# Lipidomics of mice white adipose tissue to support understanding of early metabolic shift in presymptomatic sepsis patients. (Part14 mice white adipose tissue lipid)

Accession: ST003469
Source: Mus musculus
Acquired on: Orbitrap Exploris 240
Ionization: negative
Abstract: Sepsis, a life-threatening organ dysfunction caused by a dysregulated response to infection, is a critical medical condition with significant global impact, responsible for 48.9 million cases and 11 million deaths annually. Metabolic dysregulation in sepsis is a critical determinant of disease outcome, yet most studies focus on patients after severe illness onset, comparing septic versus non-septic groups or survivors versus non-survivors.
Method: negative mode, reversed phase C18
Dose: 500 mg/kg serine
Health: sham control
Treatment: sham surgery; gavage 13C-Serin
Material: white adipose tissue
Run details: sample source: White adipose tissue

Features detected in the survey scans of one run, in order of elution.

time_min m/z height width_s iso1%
7.98 288.936 3.1e5 15 -
7.98 1028.098 3.1e5 12 -
7.98 1072.063 2.4e5 7 -
7.98 297.153 2.0e5 8 -
7.98 1054.093 1.9e5 4 -
7.98 836.581 1.8e5 9 -
7.99 1068.065 5.9e5 10 85
7.99 976.233 4.6e5 8 -
7.99 1066.068 4.1e5 12 64
7.99 1118.137 3.4e5 12 -
7.99 1055.094 3.4e5 12 90
7.99 1094.099 3.2e5 18 63
7.99 996.126 3.2e5 12 -
7.99 1066.209 2.7e5 12 -
7.99 985.212 2.4e5 8 -
7.99 1063.125 2.2e5 4 -
7.99 987.211 2.0e5 8 -
8.00 729.178 3.4e5 12 -
8.00 1108.109 2.5e5 10 108
8.00 227.493 2.2e5 14 -
8.00 1089.184 2.0e5 6 -
8.01 1019.221 1.4e6 9 77
8.01 952.282 1.0e6 4 -
8.01 299.044 5.5e5 7 -
8.01 1064.227 4.3e5 5 -
8.01 1100.132 4.1e5 14 -
8.01 509.119 4.1e5 7 -
8.01 730.179 3.4e5 10 53
8.01 953.100 3.0e5 6 -
8.01 201.071 2.8e5 12 -
8.01 570.846 2.3e5 8 -
8.01 865.160 1.8e5 6 -
8.01 248.900 1.6e5 8 -
8.02 298.047 9.0e5 7 -
8.02 669.118 7.6e5 7 -
8.02 952.332 6.3e5 6 80
8.02 670.120 5.8e5 7 63
8.02 997.122 4.4e5 10 69
8.02 203.074 4.1e5 14 -
8.02 1027.194 4.0e5 13 39
8.02 1065.213 3.4e5 13 -
8.02 1119.137 3.1e5 7 67
8.02 1090.178 2.9e5 6 -
8.02 237.812 2.5e5 5 -
8.02 372.901 2.2e5 19 -
8.02 238.062 2.2e5 5 -
8.02 988.210 1.9e5 7 73
8.02 996.195 1.8e5 11 86
8.02 508.875 1.7e5 11 -
8.04 741.160 8.7e5 7 62
8.04 953.129 8.0e5 9 84
8.04 1005.152 4.8e5 8 75
8.04 995.123 4.3e5 9 -
8.04 1102.132 4.2e5 14 -
8.04 317.072 2.7e5 4 -
8.04 787.164 2.5e5 5 -
8.04 1073.179 2.2e5 9 -
8.04 1085.130 1.8e5 12 -
8.05 507.121 1.5e6 6 38
8.05 203.087 1.0e6 14 -
8.05 579.070 1.0e6 7 52
8.05 832.510 5.8e5 10 -
8.05 1035.156 3.6e5 8 71
8.05 937.181 2.6e5 8 75
8.05 1034.154 2.4e5 10 -
8.05 895.485 2.2e5 5 -
8.05 993.200 2.0e5 10 -
8.05 242.056 1.7e5 8 -
8.06 1063.228 3.9e5 7 -
8.06 995.196 2.6e5 12 -
8.06 999.123 2.3e5 10 -
8.06 962.468 2.2e5 6 -
8.07 1046.115 7.3e5 16 -
8.07 866.594 3.2e5 6 -
8.07 867.186 2.5e5 9 -
8.07 1048.161 2.3e5 14 -
8.09 203.082 4.1e5 14 -
8.09 773.533 3.6e5 8 49
8.09 1103.133 2.6e5 13 -
8.09 848.544 1.9e5 10 -
8.10 818.177 1.0e6 8 55
8.10 894.481 3.3e5 10 -
8.10 833.514 2.7e5 11 -
8.10 831.586 2.1e5 11 -
8.11 655.088 3.4e5 8 -
8.11 811.126 3.3e5 8 -
8.11 958.533 3.2e5 10 -
8.11 862.184 2.9e5 10 -
8.11 976.128 2.9e5 9 84
8.11 813.126 2.2e5 7 -
8.12 653.086 6.2e5 8 -
8.12 865.592 5.0e5 10 -
8.12 744.051 4.7e5 8 69
8.12 927.562 3.3e5 8 -
8.13 796.598 4.4e5 8 -
8.13 654.088 4.4e5 7 -
8.13 995.548 2.2e5 7 -
8.13 850.482 1.5e5 8 -
8.14 671.099 5.1e5 8 -
8.14 892.172 3.9e5 11 -
8.14 672.101 3.6e5 6 59
8.14 984.088 2.5e5 6 -
8.14 812.127 2.4e5 7 -
8.15 838.187 7.0e5 10 48
8.15 959.054 4.9e5 7 -
8.15 921.084 3.5e5 8 -
8.15 918.205 2.1e5 6 -
8.15 993.170 1.6e5 5 -
8.17 930.113 7.2e5 6 58
8.17 782.495 5.8e5 8 45
8.17 859.185 5.2e5 9 83
8.17 968.086 4.4e5 10 71
8.17 920.081 3.8e5 6 -
8.17 946.156 2.2e5 6 -
8.17 953.181 1.8e5 4 -
8.17 877.213 1.7e5 12 -
8.18 854.592 5.4e5 8 49
8.18 844.466 5.0e5 7 -
8.18 876.158 3.5e5 14 -
8.18 912.453 2.8e5 7 -
8.18 945.082 1.8e5 5 -
8.19 879.193 6.7e5 8 -
8.19 960.051 6.1e5 8 71
8.19 982.088 3.0e5 7 94
8.19 571.084 1.9e5 5 -
8.20 521.083 1.4e6 8 -
8.20 810.566 9.5e5 8 50
8.20 522.083 8.1e5 8 -
8.20 958.054 6.0e5 6 -
8.20 523.080 4.5e5 8 46
8.22 875.158 8.0e5 13 -
8.22 880.194 6.0e5 7 69
8.22 1145.094 1.6e5 6 76
8.22 1066.070 1.6e5 10 -
8.23 757.191 1.8e5 8 -
8.23 758.191 1.6e5 8 -
8.24 814.500 7.1e5 8 44
8.24 944.457 2.3e5 9 57
8.24 882.487 2.0e5 8 56
8.25 876.469 4.6e5 8 53
8.25 595.099 2.7e5 8 -
8.26 902.113 1.1e6 8 62
8.26 884.053 3.6e5 8 74
8.26 882.056 3.1e5 8 82
8.26 1085.128 2.6e5 11 -
8.26 820.182 2.6e5 16 -
8.27 892.085 1.4e6 8 69
8.27 795.166 3.5e5 8 60
8.27 1086.129 2.9e5 11 92
8.27 794.169 2.8e5 7 -
8.27 445.084 1.8e5 8 -
8.27 1005.166 1.6e5 10 73
8.28 793.169 3.4e5 7 -
8.28 636.278 1.6e5 7 -
8.30 937.181 4.4e5 9 93
8.30 821.187 1.5e5 8 -
8.32 568.494 2.4e5 8 -
8.33 854.061 1.9e5 6 68
8.33 843.167 1.9e5 7 56
8.33 963.123 1.6e5 8 -
8.34 992.072 5.8e5 9 81
8.34 982.042 2.7e5 8 94
8.34 862.092 2.0e5 7 70
8.34 852.063 1.6e5 7 -
8.35 929.132 3.3e5 9 85
8.37 1007.149 3.8e5 11 75
8.37 933.126 2.1e5 3 -
8.39 840.575 2.1e5 11 56
8.41 727.108 3.3e5 7 71
8.41 939.472 2.1e5 9 29
8.41 803.104 2.0e5 14 -
8.41 804.106 1.7e5 11 74
8.42 808.510 9.4e5 10 53
8.42 748.309 6.6e5 8 50
8.42 817.157 6.6e5 7 78
8.42 492.109 2.4e5 13 -
8.42 836.541 2.3e5 10 45
8.42 752.304 2.2e5 9 46
8.42 838.490 1.7e5 9 -
8.43 221.842 5.9e5 108 -
8.43 812.543 5.1e5 11 52
8.43 758.338 3.4e5 7 46
8.43 803.196 2.2e5 9 74
8.43 1000.439 1.7e5 9 -
8.43 1006.456 1.5e5 9 54
8.44 938.468 3.7e5 9 -
8.44 876.500 2.9e5 9 53
8.44 255.822 2.0e5 71 -
8.44 798.482 1.6e5 10 47
8.45 870.481 6.1e5 9 48
8.46 219.845 8.5e5 76 -
8.47 953.122 7.3e5 7 91
8.47 863.162 2.1e5 8 76
8.48 772.528 8.6e5 12 50
8.48 257.819 2.1e5 73 -
8.48 935.111 1.9e5 9 -
8.49 1116.011 3.8e5 8 78
8.49 1097.086 3.0e5 8 87
8.49 1052.040 2.3e5 7 76
8.53 1107.980 5.3e5 17 71
8.53 1106.982 3.3e5 17 -
8.57 722.513 1.7e5 9 46
8.58 786.566 1.8e5 11 -
8.63 812.582 3.7e5 11 52
8.66 1105.982 3.6e5 17 -
8.66 968.082 3.3e5 9 90
8.66 1109.978 3.2e5 17 58
8.66 209.834 2.2e5 72 -
8.66 1097.952 2.0e5 9 71
8.66 748.528 1.9e5 9 53
8.66 978.111 1.8e5 8 85
8.67 743.139 5.8e5 12 -
8.67 947.181 4.8e5 11 80
8.67 745.138 3.3e5 12 50
8.67 950.175 2.0e5 11 -
8.67 960.052 1.7e5 9 64
8.67 221.889 1.5e5 41 -
8.68 1007.145 1.9e5 19 83
8.68 1018.038 1.8e5 9 78
8.70 1026.070 3.6e5 10 82
8.71 949.181 3.0e5 12 -
8.71 862.092 1.8e5 15 61
8.72 744.139 3.9e5 12 -
8.72 852.063 2.6e5 13 64
8.72 869.165 2.0e5 10 72
8.72 833.189 1.8e5 11 -
8.72 303.939 1.7e5 41 -
8.75 205.840 5.9e5 74 -
8.75 709.551 2.3e5 9 45
8.77 816.575 1.4e6 10 49
8.80 838.597 1.6e5 13 54
8.81 207.837 6.2e5 74 -
8.82 672.497 2.9e5 10 48
8.86 1257.996 1.9e5 14 -
8.90 774.325 1.2e6 8 41
8.90 778.320 4.3e5 8 44
8.90 929.131 2.1e5 9 80
8.90 820.478 1.7e5 10 -
8.91 893.155 6.4e5 7 83
8.91 784.353 6.2e5 8 55
8.91 803.105 3.4e5 7 65
8.91 1268.026 2.8e5 11 -
8.91 229.874 2.5e5 117 -
8.91 231.918 2.1e5 74 -
8.91 1266.028 1.7e5 11 -
8.91 842.590 1.7e5 14 -
8.91 981.427 1.6e5 9 -
8.92 703.496 4.0e5 7 40
8.92 771.483 3.8e5 7 41
8.92 995.076 2.8e5 11 -
8.92 494.106 2.2e5 18 25
8.92 1131.134 2.2e5 9 95
8.92 775.458 2.1e5 8 60
8.92 1150.122 1.6e5 9 52
8.93 790.500 1.1e6 9 48
8.93 852.470 6.8e5 9 50
8.93 920.458 3.7e5 11 52
8.93 858.486 3.6e5 9 37
8.93 1013.087 3.2e5 9 96
8.93 492.109 2.2e5 38 -
8.93 780.471 1.9e5 10 53
8.93 982.428 1.9e5 11 42
8.94 202.079 6.5e5 17 -
8.94 203.087 2.1e5 15 -
8.95 854.591 4.5e5 11 51
8.95 502.138 3.5e5 39 26
8.95 1269.025 1.7e5 13 82
8.96 512.166 2.0e5 38 43
8.96 1267.028 1.9e5 13 -
8.97 843.585 3.6e5 10 48
8.97 905.554 1.6e5 9 59
9.00 1025.154 6.7e5 13 -
9.01 907.207 1.1e6 9 81
9.01 1027.159 7.9e5 12 59
9.01 788.581 5.8e5 11 45
9.01 461.116 2.3e5 9 39
9.01 1072.168 1.6e5 15 -
9.02 1026.159 7.4e5 12 -
9.02 970.203 7.1e5 9 90
9.02 878.591 6.6e5 9 60
9.02 667.141 1.6e5 12 67
9.02 934.205 1.6e5 9 86
9.02 863.161 1.6e5 9 69
9.03 1021.199 1.3e6 9 89
9.03 996.094 8.9e5 8 89
9.03 943.184 7.5e5 9 81
9.03 977.171 4.7e5 8 86
9.03 890.198 2.1e5 9 91
9.04 225.897 3.2e5 115 -
9.04 313.968 1.8e5 74 -
9.06 752.523 3.8e5 9 50
9.06 889.196 2.1e5 10 -
9.09 953.122 5.5e5 11 88
9.09 1071.168 1.7e5 14 -
9.11 846.547 5.5e5 11 52
9.11 215.868 5.2e5 76 -
9.11 217.866 3.5e5 74 -
9.11 908.517 3.0e5 11 64
9.12 976.504 2.0e5 11 46
9.12 766.538 1.9e5 12 -
9.12 914.534 1.7e5 10 48
9.13 816.516 2.2e5 15 -
9.13 768.531 2.0e5 10 -
9.16 261.892 2.9e5 75 -
9.18 838.559 4.7e5 11 48
9.19 229.921 3.2e5 74 -
9.25 219.892 1.6e5 76 -
9.29 263.889 1.9e5 71 -
9.30 341.049 2.5e5 114 -
9.30 698.294 2.2e5 9 39
9.36 766.500 2.4e5 10 52
9.36 774.544 1.6e5 14 -
9.39 801.612 3.8e5 11 54
9.43 1087.128 7.9e5 11 68
9.43 1085.128 7.8e5 11 -
9.43 872.563 7.2e5 13 -
9.43 794.547 2.5e5 12 -
9.43 940.549 2.2e5 12 58
9.44 729.526 2.4e5 9 34
9.45 934.533 4.2e5 12 52
9.45 1002.520 2.5e5 14 58
9.46 1086.129 8.0e5 10 -
9.46 873.566 3.9e5 13 -
9.47 728.523 5.1e5 9 -
9.47 795.550 1.6e5 11 71
9.48 729.106 9.5e5 11 -
9.48 202.079 8.1e5 28 -
9.48 947.180 4.9e5 12 59
9.48 933.214 3.2e5 10 89
9.48 1031.118 2.5e5 9 90
9.48 1004.216 2.2e5 8 91
9.48 1030.117 2.0e5 10 -
9.48 936.211 1.8e5 10 85
9.48 865.161 1.7e5 11 60
9.48 912.204 1.7e5 8 -
9.48 889.251 1.7e5 8 89
9.49 990.166 1.2e6 9 84
9.49 961.081 8.5e5 8 -
9.49 978.176 5.3e5 11 91
9.49 203.087 3.0e5 13 -
9.49 890.197 2.9e5 10 -
9.49 968.110 2.4e5 13 81
9.49 731.105 2.3e5 10 38
9.49 892.189 1.9e5 12 -
9.49 1022.097 1.8e5 10 68
9.50 994.182 2.7e5 10 79
9.51 943.184 1.0e6 11 88
9.51 970.201 7.1e5 11 86
9.51 966.206 2.7e5 10 -
9.52 996.095 1.4e6 11 95
9.52 728.108 1.1e6 10 -
9.52 960.079 1.1e6 8 -
9.52 977.171 7.0e5 10 -
9.52 730.106 4.6e5 10 -
9.52 875.145 4.0e5 12 83
9.52 889.197 3.7e5 10 -
9.52 891.191 2.5e5 12 -
9.52 1020.091 1.7e5 10 -
9.53 921.150 5.9e5 10 88
9.53 863.162 2.6e5 9 79
9.53 1073.107 1.8e5 9 -
9.53 982.044 1.6e5 10 66
9.53 949.178 1.6e5 13 55
9.55 1081.144 2.3e5 10 -
9.55 992.071 2.0e5 7 -
9.55 310.931 1.7e5 38 -
9.56 1070.112 2.6e5 9 81
9.57 983.224 2.0e5 11 -
9.58 802.126 1.8e5 12 -
9.58 984.039 1.6e5 7 56
9.59 1080.143 2.3e5 11 -
9.59 1082.140 2.2e5 10 69
9.59 981.225 2.1e5 12 -
9.60 1095.219 2.2e5 9 87
9.61 801.126 2.8e5 11 -
9.62 599.500 1.5e6 8 40
9.63 671.398 1.1e6 8 39
9.63 574.478 8.3e5 8 33
9.63 681.427 5.9e5 8 46
9.63 724.528 5.3e5 14 54
9.63 652.474 3.3e5 8 47
9.63 697.346 3.1e5 8 41
9.63 595.100 2.3e5 10 -
9.63 982.224 2.0e5 10 -
9.63 536.504 1.6e5 8 41
9.64 661.369 1.3e6 8 38
9.64 788.544 6.0e5 12 47
9.64 766.539 2.7e5 10 50
9.65 573.485 8.7e5 10 -
9.66 745.138 1.8e5 10 -
9.66 674.399 1.6e5 8 -
9.69 858.526 3.0e5 10 -
9.70 922.578 6.2e5 11 55
9.70 984.548 3.3e5 11 62
9.70 297.047 1.9e5 15 -
9.71 1014.089 3.4e5 8 88
9.71 593.122 2.8e5 10 62
9.71 920.496 2.1e5 10 -
9.71 877.214 1.7e5 10 69
9.72 1085.128 8.2e5 9 90
